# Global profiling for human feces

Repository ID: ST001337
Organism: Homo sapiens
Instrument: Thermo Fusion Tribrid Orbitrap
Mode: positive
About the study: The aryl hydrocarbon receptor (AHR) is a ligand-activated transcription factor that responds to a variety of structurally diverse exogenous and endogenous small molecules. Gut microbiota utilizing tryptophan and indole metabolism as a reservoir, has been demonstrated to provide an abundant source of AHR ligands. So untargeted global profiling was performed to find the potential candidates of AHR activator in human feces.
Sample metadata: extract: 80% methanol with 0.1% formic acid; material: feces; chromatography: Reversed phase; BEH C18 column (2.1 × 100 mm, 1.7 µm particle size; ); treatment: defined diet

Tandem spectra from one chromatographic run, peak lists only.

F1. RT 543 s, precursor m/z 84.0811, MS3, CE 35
mz=59.1539 int=100
mz=76.5784 int=97

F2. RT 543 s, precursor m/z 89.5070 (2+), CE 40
mz=53.4409 int=8
mz=55.9347 int=20
mz=59.8742 int=7
mz=64.2640 int=7
mz=72.0448 int=14
mz=72.0811 int=19
mz=72.6739 int=6
mz=72.9374 int=100
mz=77.9993 int=13
mz=87.0044 int=19
mz=99.9483 int=23
mz=113.9639 int=93
mz=131.9749 int=7
mz=177.1369 int=7

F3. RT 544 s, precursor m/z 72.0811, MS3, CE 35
mz=51.8195 int=6
mz=55.0545 int=17
mz=56.0494 int=14
mz=57.0576 int=35
mz=60.4234 int=6
mz=70.0653 int=18
mz=72.0811 int=100

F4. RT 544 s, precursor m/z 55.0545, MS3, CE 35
mz=50.0822 int=81
mz=50.1815 int=89
mz=50.8805 int=100
mz=51.1721 int=76
mz=51.1847 int=87
mz=53.0052 int=98

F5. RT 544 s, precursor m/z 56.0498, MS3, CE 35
mz=50.2204 int=37
mz=51.2499 int=35
mz=51.8636 int=30
mz=51.9961 int=31
mz=56.0498 int=100

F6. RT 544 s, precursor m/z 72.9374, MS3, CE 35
mz=55.3414 int=49
mz=65.7714 int=47
mz=71.2699 int=41
mz=72.9373 int=100

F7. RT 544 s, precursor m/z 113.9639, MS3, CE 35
mz=51.3271 int=25
mz=58.3020 int=29
mz=66.3245 int=26
mz=72.9375 int=100

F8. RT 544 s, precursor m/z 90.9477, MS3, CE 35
mz=54.2931 int=82
mz=72.9377 int=100

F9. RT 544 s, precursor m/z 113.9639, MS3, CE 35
mz=55.5803 int=12
mz=72.9372 int=100
mz=89.6749 int=13

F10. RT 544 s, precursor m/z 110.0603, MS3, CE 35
mz=60.2625 int=38
mz=77.1111 int=34
mz=110.0604 int=100

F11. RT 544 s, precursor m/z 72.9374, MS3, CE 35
mz=55.9346 int=62
mz=72.9376 int=100

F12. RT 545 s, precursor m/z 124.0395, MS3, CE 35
mz=78.0339 int=28
mz=80.0497 int=49
mz=93.4569 int=6
mz=96.0447 int=11
mz=122.0246 int=5
mz=124.0395 int=100

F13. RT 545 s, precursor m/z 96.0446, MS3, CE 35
mz=55.8409 int=4
mz=62.7275 int=5
mz=68.0500 int=13
mz=78.0342 int=23
mz=96.0445 int=100

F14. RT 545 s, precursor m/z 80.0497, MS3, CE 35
mz=50.5945 int=2
mz=53.0389 int=15
mz=53.0437 int=2
mz=55.9954 int=2
mz=80.0497 int=100

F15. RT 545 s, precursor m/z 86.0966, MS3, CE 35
mz=52.2783 int=73
mz=52.4097 int=99
mz=55.6202 int=80
mz=55.9941 int=86
mz=59.7298 int=84
mz=59.8994 int=77
mz=60.5195 int=88
mz=61.5099 int=82
mz=61.6029 int=84
mz=62.1003 int=100
mz=62.6606 int=89
mz=63.8706 int=95
mz=65.6742 int=77
mz=68.8551 int=84
mz=72.5121 int=82
mz=74.9559 int=71
mz=82.7745 int=76
mz=82.9361 int=77

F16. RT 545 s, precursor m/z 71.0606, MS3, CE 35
mz=55.0296 int=49
mz=56.0371 int=58
mz=71.0609 int=100

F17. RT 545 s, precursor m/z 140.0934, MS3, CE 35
mz=71.0604 int=100
mz=140.0927 int=76

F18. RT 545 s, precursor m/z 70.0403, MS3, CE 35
mz=53.3480 int=93
mz=62.7378 int=100

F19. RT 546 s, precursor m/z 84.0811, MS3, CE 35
mz=51.7968 int=3
mz=55.0546 int=8
mz=56.0496 int=44
mz=82.0655 int=7
mz=84.0809 int=100

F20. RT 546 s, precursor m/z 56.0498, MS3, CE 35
mz=50.5221 int=100
mz=51.2690 int=88
mz=54.3415 int=93

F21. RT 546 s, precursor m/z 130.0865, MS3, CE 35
mz=64.5766 int=100

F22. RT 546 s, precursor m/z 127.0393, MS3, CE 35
mz=53.0389 int=8
mz=70.3602 int=6
mz=77.5357 int=6
mz=109.0291 int=9
mz=127.0389 int=100

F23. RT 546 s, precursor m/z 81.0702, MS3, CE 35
mz=53.0394 int=100
mz=61.5534 int=38
mz=79.0554 int=47
mz=81.0709 int=66

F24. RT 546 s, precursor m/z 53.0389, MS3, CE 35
mz=51.0235 int=100
mz=53.0388 int=54

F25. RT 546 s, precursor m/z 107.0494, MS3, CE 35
mz=51.0231 int=5
mz=52.7795 int=4
mz=55.0182 int=8
mz=77.0389 int=45
mz=79.0542 int=18
mz=85.9345 int=5
mz=95.0492 int=44
mz=105.0456 int=7
mz=107.0493 int=100

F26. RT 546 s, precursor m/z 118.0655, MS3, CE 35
mz=82.2476 int=18
mz=91.0547 int=100
mz=118.0651 int=86

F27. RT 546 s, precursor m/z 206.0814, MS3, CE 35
mz=60.3230 int=72
mz=106.1909 int=65
mz=148.1647 int=92
mz=188.4663 int=100

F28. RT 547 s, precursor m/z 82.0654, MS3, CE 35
mz=52.3451 int=36
mz=53.6420 int=34
mz=55.0546 int=100
mz=55.6212 int=32
mz=56.6679 int=29
mz=62.4033 int=34
mz=63.7511 int=35
mz=65.2898 int=32
mz=67.0419 int=34
mz=69.1012 int=33
mz=69.2776 int=36
mz=74.3722 int=34
mz=76.7643 int=39
mz=78.0818 int=39
mz=78.7716 int=40

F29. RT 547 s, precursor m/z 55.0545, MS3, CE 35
mz=50.0668 int=83
mz=51.6063 int=76
mz=51.8571 int=66
mz=51.8935 int=100
mz=52.3521 int=79

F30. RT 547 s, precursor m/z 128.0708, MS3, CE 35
mz=60.0889 int=100

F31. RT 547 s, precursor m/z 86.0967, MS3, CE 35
mz=66.5931 int=100
mz=71.1625 int=99

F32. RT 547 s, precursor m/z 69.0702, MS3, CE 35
mz=51.7235 int=100

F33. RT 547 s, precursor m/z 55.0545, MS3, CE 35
mz=50.4450 int=100
mz=51.1636 int=93

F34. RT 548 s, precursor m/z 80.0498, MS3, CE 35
mz=53.0388 int=12
mz=80.0496 int=100

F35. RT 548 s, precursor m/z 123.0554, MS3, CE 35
mz=53.6579 int=48
mz=80.0499 int=95
mz=85.1458 int=45
mz=89.4511 int=48
mz=123.0558 int=100

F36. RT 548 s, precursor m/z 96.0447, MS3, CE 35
mz=54.1123 int=45
mz=78.0342 int=65
mz=79.7075 int=54
mz=96.0451 int=100

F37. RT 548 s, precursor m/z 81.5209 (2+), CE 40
mz=53.0388 int=15
mz=56.9651 int=100
mz=76.5155 int=45
mz=79.0546 int=16
mz=85.5208 int=23
mz=88.0234 int=20

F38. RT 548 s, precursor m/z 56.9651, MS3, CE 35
mz=56.9652 int=100

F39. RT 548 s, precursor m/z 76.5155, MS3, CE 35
mz=61.3497 int=87
mz=70.9341 int=90
mz=71.8457 int=100

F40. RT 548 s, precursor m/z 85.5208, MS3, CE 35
mz=52.9603 int=93
mz=53.7342 int=97
mz=59.5154 int=100
mz=62.7701 int=73
mz=66.6248 int=91
mz=68.1610 int=72
mz=72.5490 int=94
mz=73.1425 int=93
mz=74.0048 int=90
mz=75.6474 int=85
mz=75.7408 int=76
mz=80.5329 int=72
mz=81.7921 int=82

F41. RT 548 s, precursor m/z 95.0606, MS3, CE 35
mz=54.0339 int=24
mz=61.4977 int=11
mz=68.0501 int=28
mz=73.9725 int=10
mz=74.6842 int=11
mz=78.8918 int=11
mz=95.0605 int=100

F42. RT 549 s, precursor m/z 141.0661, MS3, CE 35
mz=85.7636 int=79
mz=114.9281 int=100

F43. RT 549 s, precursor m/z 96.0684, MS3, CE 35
mz=54.0345 int=73
mz=59.7508 int=50
mz=68.0499 int=100
mz=89.1594 int=52
mz=93.7786 int=49
mz=96.0681 int=64

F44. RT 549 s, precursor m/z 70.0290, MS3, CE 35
mz=50.2121 int=81
mz=50.9362 int=78
mz=52.1900 int=96
mz=52.7333 int=86
mz=52.8561 int=71
mz=53.4719 int=72
mz=54.7567 int=100
mz=55.1636 int=83
mz=60.7120 int=74
mz=63.3540 int=93
mz=64.3033 int=87
mz=67.6886 int=88

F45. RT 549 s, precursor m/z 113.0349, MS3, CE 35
mz=50.7361 int=96
mz=107.5098 int=100

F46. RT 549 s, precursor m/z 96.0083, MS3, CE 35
mz=50.5886 int=87
mz=51.3998 int=88
mz=51.7529 int=86
mz=53.2428 int=89
mz=54.9819 int=89
mz=55.5411 int=87
mz=57.1622 int=86
mz=58.0796 int=85
mz=59.3223 int=87
mz=67.8010 int=90
mz=69.0967 int=94
mz=70.6006 int=94
mz=74.0678 int=97
mz=79.9813 int=100
mz=84.8784 int=87
mz=85.4394 int=92
mz=89.0545 int=96
mz=91.4303 int=90

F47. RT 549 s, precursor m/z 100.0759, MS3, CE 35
mz=51.4634 int=8
mz=56.0497 int=48
mz=82.3728 int=8
mz=100.0757 int=100

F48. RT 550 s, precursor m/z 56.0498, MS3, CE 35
mz=50.3583 int=26
mz=56.0498 int=100

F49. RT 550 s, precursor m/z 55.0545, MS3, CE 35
mz=50.0132 int=78
mz=51.1054 int=72
mz=51.4916 int=81
mz=52.8168 int=100

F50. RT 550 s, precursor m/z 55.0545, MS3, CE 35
mz=53.0081 int=100

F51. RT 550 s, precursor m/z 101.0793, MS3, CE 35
mz=56.9185 int=87
mz=79.0052 int=90
mz=85.0670 int=100

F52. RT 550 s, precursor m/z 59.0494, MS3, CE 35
mz=50.4200 int=100
mz=51.4376 int=90
mz=51.9488 int=77
mz=55.4623 int=95

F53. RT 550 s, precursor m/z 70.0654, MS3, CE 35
mz=52.7563 int=5
mz=54.6436 int=5
mz=55.2053 int=6
mz=56.0927 int=6
mz=56.6964 int=5
mz=59.7868 int=6
mz=59.9932 int=5
mz=60.4990 int=6
mz=61.7273 int=5
mz=63.3201 int=5
mz=65.2956 int=5
mz=66.0336 int=5
mz=66.7843 int=5
mz=70.0653 int=100

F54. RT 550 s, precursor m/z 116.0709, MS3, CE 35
mz=51.0732 int=80
mz=59.0108 int=77
mz=65.7328 int=96
mz=114.1197 int=100

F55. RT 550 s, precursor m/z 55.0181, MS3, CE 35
mz=53.6724 int=79
mz=54.9391 int=100
mz=55.4861 int=82

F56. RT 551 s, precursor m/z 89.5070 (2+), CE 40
mz=52.3133 int=6
mz=55.9347 int=22
mz=72.0446 int=10
mz=72.0812 int=12
mz=72.9374 int=100
mz=77.9992 int=9
mz=87.0042 int=17
mz=97.3274 int=7
mz=99.9481 int=19
mz=113.9638 int=86
mz=128.1234 int=7
mz=178.2752 int=21

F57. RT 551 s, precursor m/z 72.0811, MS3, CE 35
mz=55.0547 int=17
mz=56.0498 int=14
mz=57.0576 int=27
mz=69.0878 int=6
mz=70.0652 int=13
mz=72.0810 int=100

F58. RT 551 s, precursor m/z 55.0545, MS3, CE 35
mz=53.6993 int=100

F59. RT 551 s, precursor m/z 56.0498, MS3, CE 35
mz=50.3186 int=38
mz=52.2096 int=33
mz=56.0501 int=100

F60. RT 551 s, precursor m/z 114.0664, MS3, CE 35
mz=52.3081 int=80
mz=52.3825 int=83
mz=54.0512 int=82
mz=57.0073 int=78
mz=58.6149 int=80
mz=66.3146 int=81
mz=67.5607 int=82
mz=67.8132 int=81
mz=70.0303 int=86
mz=78.5294 int=94
mz=82.8379 int=100
mz=83.4065 int=92
mz=83.5761 int=84
mz=83.8773 int=78
mz=85.1869 int=85
mz=102.3535 int=96
mz=106.5116 int=97
mz=108.5636 int=87
